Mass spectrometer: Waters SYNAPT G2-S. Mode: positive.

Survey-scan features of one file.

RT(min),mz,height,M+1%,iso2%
14.21,506.204,6.4e2,-,-
14.21,453.184,5.4e2,-,-
14.21,604.263,5.3e2,-,-
14.21,801.308,4.5e2,-,-
14.21,489.188,4.3e2,-,-
14.21,839.421,4.8e2,-,-
14.22,559.229,7.2e2,-,-
14.22,480.212,6.8e2,-,-
14.22,745.338,6.2e2,-,-
14.23,777.874,5.3e2,75,-
14.23,545.217,5.2e2,-,-
14.23,533.241,5.1e2,-,-
14.23,576.264,5.8e2,-,-
14.23,719.318,5.3e2,-,-
14.23,503.208,4.7e2,-,-
14.23,927.467,4.6e2,-,-
14.24,659.233,6.9e2,48,-
14.24,486.186,6.0e2,-,-
14.24,349.324,5.1e2,-,-
14.24,359.116,5.9e2,-,-
14.24,739.372,5.0e2,-,-
14.24,422.184,4.7e2,-,-
14.25,785.331,6.1e2,79,-
14.25,351.150,5.7e2,-,-
14.25,364.137,4.4e2,-,-
14.25,610.175,8.2e2,-,-
14.25,668.338,6.0e2,-,-
14.25,856.371,5.2e2,-,-
14.25,927.407,4.7e2,-,-
14.26,746.345,4.9e2,-,-
14.26,808.395,6.4e2,-,-
14.26,760.211,6.3e2,-,-
14.26,518.165,4.8e2,-,-
14.26,772.343,6.1e2,-,-
14.26,741.300,5.9e2,-,-
14.26,241.268,5.2e2,-,-
14.27,780.381,5.6e2,-,-
14.27,502.197,5.4e2,-,-
14.27,435.177,7.0e2,-,-
14.27,600.282,5.4e2,-,-
14.28,515.530,7.2e2,-,-
14.28,487.499,5.3e2,-,-
14.28,872.351,5.1e2,-,-
14.28,489.200,4.9e2,-,-
14.29,706.340,5.9e2,-,-
14.29,799.395,4.9e2,-,-
14.29,560.232,4.8e2,-,-
14.29,452.200,4.7e2,-,-
14.29,324.147,6.8e2,-,-
14.29,320.110,5.3e2,-,-
14.29,812.334,4.5e2,-,-
14.29,435.172,7.3e2,-,-
14.29,158.949,5.5e2,-,-
14.29,710.353,5.0e2,-,-
14.29,304.080,4.8e2,-,-
14.29,556.235,4.4e2,-,-
14.30,684.199,7.4e2,-,-
14.30,648.286,5.9e2,-,-
14.30,604.273,7.1e2,-,-
14.30,329.108,5.4e2,-,-
14.30,721.341,5.1e2,-,-
14.30,838.419,4.8e2,-,-
14.30,656.307,4.5e2,-,-
14.32,576.259,6.7e2,-,-
14.32,275.092,4.9e2,-,-
14.32,675.307,5.6e2,-,-
14.32,589.204,5.4e2,-,-
14.32,462.200,5.2e2,-,-
14.32,524.221,5.2e2,-,-
14.33,621.281,6.7e2,-,-
14.33,816.381,6.1e2,52,-
14.33,471.174,5.0e2,-,-
14.33,453.184,5.0e2,-,-
14.33,544.164,4.4e2,-,-
14.33,59.060,7.5e2,-,-
14.33,556.230,5.7e2,-,-
14.34,550.763,4.6e2,-,-
14.34,730.278,6.5e2,-,-
14.34,668.338,4.8e2,-,-
14.34,824.412,4.4e2,-,-
14.35,630.273,7.8e2,-,-
14.35,586.244,5.8e2,-,-
14.35,433.157,5.4e2,-,-
14.35,397.136,5.3e2,-,-
14.35,557.221,4.8e2,-,-
14.35,745.342,8.6e2,-,-
14.35,444.177,7.2e2,-,-
14.35,604.267,6.3e2,-,-
14.35,687.184,4.9e2,-,-
14.35,523.237,4.7e2,-,-
14.36,206.992,6.7e2,-,-
14.36,533.229,5.8e2,-,-
14.36,720.347,5.7e2,-,-
14.36,296.290,5.0e2,-,-
14.36,551.253,4.4e2,-,-
14.37,741.301,7.0e2,-,-
14.37,706.333,5.3e2,93,-
14.37,375.092,7.2e2,-,-
14.37,767.101,5.6e2,-,-
14.37,417.162,8.5e2,-,-
